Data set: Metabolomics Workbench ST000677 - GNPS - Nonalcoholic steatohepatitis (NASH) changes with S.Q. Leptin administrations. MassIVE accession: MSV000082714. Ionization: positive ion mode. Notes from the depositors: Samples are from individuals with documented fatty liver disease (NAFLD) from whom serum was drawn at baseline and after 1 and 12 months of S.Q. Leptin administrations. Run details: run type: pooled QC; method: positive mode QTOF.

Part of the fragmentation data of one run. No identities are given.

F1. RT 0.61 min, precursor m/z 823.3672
strong (>30%): 437.1944 823.3643
medium (5-30%): 409.1613
weak (<5%): 453.1659

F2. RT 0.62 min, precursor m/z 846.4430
strong (>30%): 415.2097 432.2366
medium (5-30%): 119.0850 135.0797 281.1377 397.1994 846.4406
weak (<5%): 295.1171 413.8948

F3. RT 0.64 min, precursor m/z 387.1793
strong (>30%): 105.0706 387.1846
medium (5-30%): 121.0642 175.0159 267.1214 331.1312
weak (<5%): 119.0484 275.0695 281.1053 369.1689

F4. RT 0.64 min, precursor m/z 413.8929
strong (>30%): 379.2880 396.3115 397.0713 397.2148
medium (5-30%): 59.0488 88.1142 119.0969 133.0900 396.3348 397.1950

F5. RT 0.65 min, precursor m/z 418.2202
strong (>30%): 119.0856 120.0893 418.2215
medium (5-30%): 121.0921
weak (<5%): 122.0963 135.0815 136.0840 137.0866 283.1474 400.2110

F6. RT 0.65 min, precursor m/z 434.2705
strong (>30%): 119.0862 120.0893 417.2193
medium (5-30%): 121.0927 135.0804 136.0843 137.0864 282.1425 283.1448 416.2156

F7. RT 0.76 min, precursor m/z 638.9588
strong (>30%): 638.9612
medium (5-30%): 630.4552
weak (<5%): 115.1129 145.1209 189.1503 203.1633 437.1801 535.1797 630.9639 636.9398

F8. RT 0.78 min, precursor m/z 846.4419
strong (>30%): 415.2116 432.2384
medium (5-30%): 119.0855 281.1389 846.4436
weak (<5%): 135.0803 397.2012

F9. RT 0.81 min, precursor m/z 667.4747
strong (>30%): 667.4752
weak (<5%): 145.1221 147.1049 159.1370 191.1285 337.2189 437.1936 453.1661 607.2090 658.9689

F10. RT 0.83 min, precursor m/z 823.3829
strong (>30%): 437.1936 823.3802
medium (5-30%): 409.1730
weak (<5%): 453.1703 455.1684

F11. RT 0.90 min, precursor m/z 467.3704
strong (>30%): 413.3412 431.3515 449.3629 467.3750
medium (5-30%): 71.0602 389.3457 394.0938 395.3270 403.3576 450.1548

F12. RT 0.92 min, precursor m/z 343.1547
strong (>30%): 163.0741
medium (5-30%): 105.0336 302.1440
weak (<5%): 77.0405 234.0622 301.1443 308.2675

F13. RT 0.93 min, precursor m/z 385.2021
strong (>30%): 133.0639 251.1255
medium (5-30%): 385.2023
weak (<5%): 59.0629 105.0703 235.1311 332.2616 350.2751 367.1961 368.2997

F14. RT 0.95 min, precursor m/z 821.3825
strong (>30%): 407.1807 437.1920 821.3824
medium (5-30%): 453.1679 479.2371 804.5795
weak (<5%): 159.1367 203.1630 407.2836 804.6115

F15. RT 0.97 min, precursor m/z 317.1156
strong (>30%): 282.2506 317.1136
medium (5-30%): 256.9648 281.2491 299.2560 300.2610
weak (<5%): 246.2262 246.2415 254.2609 264.2454

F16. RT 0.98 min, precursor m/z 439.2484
strong (>30%): 119.0852 261.1120 439.2492
medium (5-30%): 111.0451 133.0636 305.1706 385.3063 403.3186 421.3306
weak (<5%): 117.0691

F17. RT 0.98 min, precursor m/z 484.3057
strong (>30%): 88.1123 403.3571 413.3400 431.3507 449.3626 467.3676 484.3015
medium (5-30%): 173.1524 389.3414 421.3706

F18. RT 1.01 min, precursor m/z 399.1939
strong (>30%): 119.0863 343.1288 399.1973
medium (5-30%): 227.0495 235.1480 287.0716 317.1208 338.9683 381.3094
weak (<5%): 59.0637

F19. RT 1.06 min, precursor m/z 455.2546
strong (>30%): 59.0623 455.2526
weak (<5%): 133.0912 395.2411 402.3070 402.3339 437.3549 438.3282 438.3462 446.8369

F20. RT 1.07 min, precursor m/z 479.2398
strong (>30%): 479.2363
medium (5-30%): 419.1826
weak (<5%): 165.0922 399.3019 434.1786 443.3505 449.1804 461.1859 461.3322 461.3681

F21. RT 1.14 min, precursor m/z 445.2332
strong (>30%): 445.2351
medium (5-30%): 59.0624 427.3205
weak (<5%): 119.0879 316.1852 391.3136 400.2543 409.3115 410.3344 428.3322

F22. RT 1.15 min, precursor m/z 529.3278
strong (>30%): 529.3304
medium (5-30%): 59.0632 494.3834 494.4090 512.3940
weak (<5%): 279.2273 469.2534 476.3960 511.3992 520.8698

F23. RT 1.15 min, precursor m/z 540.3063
strong (>30%): 481.2309 540.3016
medium (5-30%): 487.3831
weak (<5%): 104.1058 274.2758 441.3802 477.3941 505.3768 505.3992 523.3982

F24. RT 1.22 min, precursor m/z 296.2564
strong (>30%): 149.0229
medium (5-30%): 205.0849 279.1589 296.2567
weak (<5%): 121.0277

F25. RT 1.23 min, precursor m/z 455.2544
strong (>30%): 59.0626 455.2543
medium (5-30%): 119.0846 391.3578 401.3383 419.3484 446.8315
weak (<5%): 420.3481 437.3675 438.3330

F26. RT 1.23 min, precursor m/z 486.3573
strong (>30%): 415.3572 433.3672 451.3782 469.3858 486.3544
medium (5-30%): 88.1118 391.3532 397.3418 405.3715 468.3830

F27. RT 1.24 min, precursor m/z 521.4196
strong (>30%): 184.0725
medium (5-30%): 185.0754 503.3316
weak (<5%): 104.1071 124.9998 519.6810

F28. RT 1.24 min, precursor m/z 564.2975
strong (>30%): 413.1979 547.2661 564.2981
medium (5-30%): 133.0635 279.1266 461.2057 503.1866 504.3174 519.2262 529.4346

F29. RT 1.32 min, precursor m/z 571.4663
strong (>30%): 571.4695
medium (5-30%): 59.0634 184.0725 185.0801 510.2165 553.3466
weak (<5%): 186.0770 536.3932 542.3269 554.4043

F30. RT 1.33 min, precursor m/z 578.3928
strong (>30%): 520.3396
medium (5-30%): 184.0724 502.3283 578.3947

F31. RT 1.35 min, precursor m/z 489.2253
strong (>30%): 489.2308
medium (5-30%): 59.0623 119.0854 250.1175 416.2144 472.2859
weak (<5%): 120.0882 249.1106 415.2063 487.6504

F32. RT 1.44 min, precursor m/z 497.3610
strong (>30%): 184.0728 185.0759
medium (5-30%): 479.3333
weak (<5%): 124.9996

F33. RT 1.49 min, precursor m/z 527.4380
strong (>30%): 527.4432
medium (5-30%): 59.0627
weak (<5%): 104.1067 219.1767 467.1505 468.2787 474.3650 492.3849 509.2909 510.3955

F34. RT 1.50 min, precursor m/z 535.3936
strong (>30%): 535.3981
medium (5-30%): 339.2509 476.2252
weak (<5%): 162.9539 255.1573 475.1684 475.2208 517.3875 518.3895 526.8869

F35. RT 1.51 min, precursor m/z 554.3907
strong (>30%): 184.0731 496.3409
medium (5-30%): 554.3918
weak (<5%): 478.3308 519.4053 537.4164

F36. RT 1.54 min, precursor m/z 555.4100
strong (>30%): 497.3439
medium (5-30%): 184.0725 185.0758 496.3415
weak (<5%): 479.3333 520.4028 538.4146

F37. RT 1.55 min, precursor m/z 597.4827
strong (>30%): 597.4809
medium (5-30%): 59.0629 496.3378
weak (<5%): 184.0714 319.1144 319.2247 496.3695 535.2993 537.2974 579.4066

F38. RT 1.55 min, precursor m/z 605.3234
strong (>30%): 547.3574 605.3184
medium (5-30%): 546.3597
weak (<5%): 59.0624 184.0738 529.3536

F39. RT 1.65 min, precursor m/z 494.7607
strong (>30%): 184.0773 435.1734 436.1670 477.2233 477.3821
medium (5-30%): 183.0453 459.3953 476.3741 478.2281 478.3225

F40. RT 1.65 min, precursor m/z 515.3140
strong (>30%): 515.3126
medium (5-30%): 104.1075 478.3299 485.7767
weak (<5%): 162.9454 281.2524 313.2726 431.1928 478.2664 498.4145

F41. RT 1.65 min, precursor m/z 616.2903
strong (>30%): 616.2935
medium (5-30%): 459.2539 498.1483 513.1896 518.3193 534.2949 534.3160 557.1653 557.1835
weak (<5%): 453.1886

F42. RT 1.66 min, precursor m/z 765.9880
strong (>30%): 518.3224
medium (5-30%): 459.2481 765.9878
weak (<5%): 104.1079 519.3237

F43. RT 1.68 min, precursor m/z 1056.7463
strong (>30%): 518.3222 1056.7452
weak (<5%): 459.2477

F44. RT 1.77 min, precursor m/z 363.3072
strong (>30%): 195.1235 363.3047
medium (5-30%): 89.0616 133.0833 242.9518 251.0543 281.1858 310.2550 328.2430 328.2644

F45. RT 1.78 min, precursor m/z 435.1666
strong (>30%): 229.0037 435.1703
medium (5-30%): 165.0313 183.0406 375.1803 379.1046
weak (<5%): 117.0118 147.0208 389.3372 417.3386

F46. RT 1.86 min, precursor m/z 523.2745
strong (>30%): 184.0735 185.0766 505.3496
medium (5-30%): 104.1079 105.1108 124.9998 340.2943 521.6987
weak (<5%): 86.0979 504.3449

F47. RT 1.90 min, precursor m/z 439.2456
strong (>30%): 319.1945 439.2473
medium (5-30%): 379.2173
weak (<5%): 133.0640 135.0803 207.0994 263.1313 305.1731 320.1964 337.2058

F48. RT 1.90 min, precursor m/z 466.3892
strong (>30%): 403.3541 413.3418 431.3509 449.3643 466.3850
medium (5-30%): 236.1531 279.2281 332.1496 389.3440 395.3295

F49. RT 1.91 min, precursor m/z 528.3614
strong (>30%): 528.3613
medium (5-30%): 329.2053 469.2907 487.2022
weak (<5%): 104.1086 219.0556 327.2007 328.1989 339.2907 511.4126

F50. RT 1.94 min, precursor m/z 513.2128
strong (>30%): 457.1522 513.2133

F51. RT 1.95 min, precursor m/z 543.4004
strong (>30%): 543.4032
medium (5-30%): 487.1645
weak (<5%): 280.9971 472.4346 483.2039 484.2470 485.2696 507.4423 526.4662 541.6803

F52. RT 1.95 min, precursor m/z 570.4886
strong (>30%): 371.2278
medium (5-30%): 89.0607 133.0858 177.1119 327.2024 511.2810 512.3618 553.4288
weak (<5%): 221.1377 283.1739

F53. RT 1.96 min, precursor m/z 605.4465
strong (>30%): 325.2114
medium (5-30%): 59.0646 303.1648 309.1187 326.2124 545.3539
weak (<5%): 88.1118 327.2141 569.4194 588.4396

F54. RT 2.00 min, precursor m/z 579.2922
strong (>30%): 301.1403 579.2985
weak (<5%): 59.0636 88.1114 300.1831

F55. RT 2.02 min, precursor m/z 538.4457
strong (>30%): 480.3439 503.4118 521.4180
medium (5-30%): 405.3685 407.3136 467.3877 485.4005 485.4185 497.1866 532.3421

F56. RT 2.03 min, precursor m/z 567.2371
strong (>30%): 567.2387
medium (5-30%): 59.0629
weak (<5%): 319.1892 447.2652 447.2922 507.0572 507.2809 507.3307 532.4449 549.4502

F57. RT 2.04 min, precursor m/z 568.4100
strong (>30%): 510.3564
medium (5-30%): 184.0729 492.3422 568.4100

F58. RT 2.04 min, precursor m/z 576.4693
strong (>30%): 119.0859 531.2744
medium (5-30%): 88.1131 133.0640 263.1281 397.2011 411.1822
weak (<5%): 235.1474 307.1194 520.3372

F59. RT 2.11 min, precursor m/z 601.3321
strong (>30%): 601.3262
medium (5-30%): 71.0616
weak (<5%): 473.2626 533.2751 533.2914 541.3774 583.3655

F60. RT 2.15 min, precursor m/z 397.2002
strong (>30%): 119.0853 397.2029
medium (5-30%): 135.0795 263.1246 296.2021 380.3181
weak (<5%): 133.0628 207.1062 231.0838 356.2162

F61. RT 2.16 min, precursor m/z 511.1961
strong (>30%): 455.1353 511.2001
medium (5-30%): 104.1068 184.0728 185.0762 493.3488
weak (<5%): 105.1101 124.9997 328.2925 492.3462

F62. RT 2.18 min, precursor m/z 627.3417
strong (>30%): 97.0756 627.3423
weak (<5%): 139.1220 301.1413 349.2336 531.2584 574.4501 592.4496 610.4709 610.4991

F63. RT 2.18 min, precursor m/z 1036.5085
strong (>30%): 531.2740 548.3010 1036.5105
medium (5-30%): 397.2004
weak (<5%): 119.0853 411.1788

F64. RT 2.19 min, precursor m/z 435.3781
strong (>30%): 59.0624 228.9990 323.0403 337.1862 377.1207 379.1016 417.3365
medium (5-30%): 165.0348 399.3226 417.3634

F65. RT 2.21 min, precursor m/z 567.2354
strong (>30%): 567.2419
medium (5-30%): 59.0617 507.3405 532.4301 549.3881 549.4390 550.4707
weak (<5%): 509.1895 549.4664 550.2966

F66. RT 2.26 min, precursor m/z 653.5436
strong (>30%): 653.5421
medium (5-30%): 59.0628 295.1919 552.4396
weak (<5%): 296.1981 355.2197 551.4340 593.4129 612.4675 635.4356

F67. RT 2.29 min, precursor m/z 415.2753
strong (>30%): 295.1950
medium (5-30%): 119.0862 313.2082 355.2167 355.2506

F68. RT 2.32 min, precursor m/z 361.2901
strong (>30%): 301.2114 361.2927
medium (5-30%): 301.1449
weak (<5%): 119.0838 164.0822 279.2161 287.2519 287.2584 344.0961

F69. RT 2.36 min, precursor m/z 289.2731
strong (>30%): 107.0720
medium (5-30%): 89.0569 121.1003 135.1261 271.1542 272.1999
weak (<5%): 57.0746

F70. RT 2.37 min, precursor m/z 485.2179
strong (>30%): 429.1591 485.2230
medium (5-30%): 223.0518 468.3802
weak (<5%): 59.0617 241.0665 279.1107 324.3379 327.2326 373.1118

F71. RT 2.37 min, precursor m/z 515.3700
strong (>30%): 515.3691
medium (5-30%): 247.1711 265.1758 273.1816 444.3961 462.4023
weak (<5%): 291.1948 434.3973 452.4179 480.4005

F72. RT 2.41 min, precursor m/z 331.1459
strong (>30%): 220.1243 235.1479 331.1447
medium (5-30%): 149.0218 205.1002 225.0666 236.1183 237.1672 251.1448 314.1484

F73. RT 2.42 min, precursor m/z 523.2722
strong (>30%): 403.2138 523.2701
medium (5-30%): 59.0619 184.0730 463.2347 469.4186 487.4159 505.4232 506.3977
weak (<5%): 345.2823

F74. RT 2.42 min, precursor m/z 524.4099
strong (>30%): 184.0727 506.3603
medium (5-30%): 86.0975 104.1074 124.9996 258.1102 341.3054 447.2849 522.7009
weak (<5%): 166.0619

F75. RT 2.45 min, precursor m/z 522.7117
strong (>30%): 184.0735 504.4117
medium (5-30%): 104.1058 403.2110 468.3949 469.4078 486.4052 487.4209 504.3384 505.4232

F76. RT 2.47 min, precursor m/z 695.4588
strong (>30%): 554.3362 695.4640
medium (5-30%): 104.1076 554.8389 580.5380 635.4610
weak (<5%): 546.3571 562.3239 605.1952 635.2566

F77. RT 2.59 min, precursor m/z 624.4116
strong (>30%): 624.4097
medium (5-30%): 59.0621 562.3185 589.4847 607.4963
weak (<5%): 524.3729 571.4711 589.3976 589.4539 606.4567

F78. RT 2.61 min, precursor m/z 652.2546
strong (>30%): 184.0707 635.2938
medium (5-30%): 185.0729 186.0842 322.2125 579.2117 592.1887 592.4672 635.4888 635.5137

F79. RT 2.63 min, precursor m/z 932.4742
strong (>30%): 637.3044 654.3313
medium (5-30%): 581.2369 932.4799

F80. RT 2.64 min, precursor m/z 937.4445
strong (>30%): 301.1407 659.2862 937.4407

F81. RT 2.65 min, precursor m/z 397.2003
strong (>30%): 119.0851 397.2007
medium (5-30%): 133.0637 135.0769 171.1149 207.1009 263.1268 315.2255
weak (<5%): 83.0476 256.9764

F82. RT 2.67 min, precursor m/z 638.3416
strong (>30%): 582.2455
medium (5-30%): 337.0228 393.0857 525.1789 526.1830 581.2416 621.3080
weak (<5%): 338.0269 394.0867 470.1209

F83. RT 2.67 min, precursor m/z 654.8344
strong (>30%): 581.2414 637.3043 638.3102
medium (5-30%): 337.0238 393.0851 525.1797 582.2456
weak (<5%): 469.1173 526.1816

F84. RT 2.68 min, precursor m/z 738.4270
strong (>30%): 738.4188
medium (5-30%): 102.1280 581.2394 637.2994
weak (<5%): 101.0711 101.1079 102.0901 525.1753 659.2831

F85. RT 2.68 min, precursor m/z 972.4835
strong (>30%): 637.3042 654.3309 972.4805
medium (5-30%): 581.2430 638.3064
weak (<5%): 655.3373

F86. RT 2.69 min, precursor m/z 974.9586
strong (>30%): 637.3057 659.2866 974.9591
medium (5-30%): 581.2399 638.3061 654.3278 966.4493
weak (<5%): 639.3043 640.3125

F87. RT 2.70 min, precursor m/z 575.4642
strong (>30%): 557.4590 575.4673
medium (5-30%): 389.3443 403.3598 461.3665 539.4475
weak (<5%): 279.1591 280.1638 475.3815 521.4300

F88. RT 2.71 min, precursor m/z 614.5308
strong (>30%): 281.2473 317.2686 561.4864 579.4960 597.5060 614.5344
medium (5-30%): 245.2254 263.2375 299.2576
weak (<5%): 419.3555

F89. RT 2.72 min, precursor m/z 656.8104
strong (>30%): 583.2495 637.3047 639.3133
medium (5-30%): 527.1867 581.2428 582.2458 640.3140 654.3333 656.8111
weak (<5%): 526.1819

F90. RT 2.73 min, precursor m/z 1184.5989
strong (>30%): 531.2747 1184.6022
medium (5-30%): 548.2990 637.3038 654.3318
weak (<5%): 119.0856 397.2016 411.1787

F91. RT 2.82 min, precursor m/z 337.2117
strong (>30%): 59.0626 337.2112
medium (5-30%): 279.0978

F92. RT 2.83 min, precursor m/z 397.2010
strong (>30%): 119.0850 397.2001
medium (5-30%): 111.0402 119.0243 133.0644 135.0788 157.1032 263.1323 337.2931
weak (<5%): 379.3068

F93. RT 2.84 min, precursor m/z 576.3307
strong (>30%): 531.2745 576.3298
medium (5-30%): 119.0846 133.0637 263.1275 397.1988 411.1803 558.4613
weak (<5%): 307.1179 559.3143

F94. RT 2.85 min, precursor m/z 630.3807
strong (>30%): 531.2723 630.3788
medium (5-30%): 100.1119 119.0843
weak (<5%): 133.0655 263.1266 355.0785 397.1978 397.2155 411.1752

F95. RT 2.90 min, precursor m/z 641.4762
strong (>30%): 641.4719
medium (5-30%): 361.2322
weak (<5%): 102.1277 111.0906 285.1725 301.1386 363.2895 581.3356 606.5269 623.4605

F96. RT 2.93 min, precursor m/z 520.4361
strong (>30%): 503.4133
medium (5-30%): 184.0735 223.1678 239.1617 279.2292 391.2879 467.3866 485.3879 485.4156 503.3325

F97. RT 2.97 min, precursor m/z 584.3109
strong (>30%): 539.2546
medium (5-30%): 159.0767 231.0753 253.1469 373.0931 483.2002 531.4541 543.3550 549.4500 567.4575

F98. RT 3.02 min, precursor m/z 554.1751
strong (>30%): 355.0699 371.1021
medium (5-30%): 207.0329 223.0633 267.0004 281.0516 297.0826 519.1394 537.1512 554.1729

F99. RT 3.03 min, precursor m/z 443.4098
strong (>30%): 407.3858
medium (5-30%): 111.1192 179.1493 265.2532 283.2625 323.2332 371.3728 389.3839 408.3996 425.4039

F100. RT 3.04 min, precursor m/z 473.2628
strong (>30%): 473.2647
medium (5-30%): 59.0624 88.1138 420.3946
weak (<5%): 301.1438 396.3534 413.2545 413.2750 420.4180 438.4042
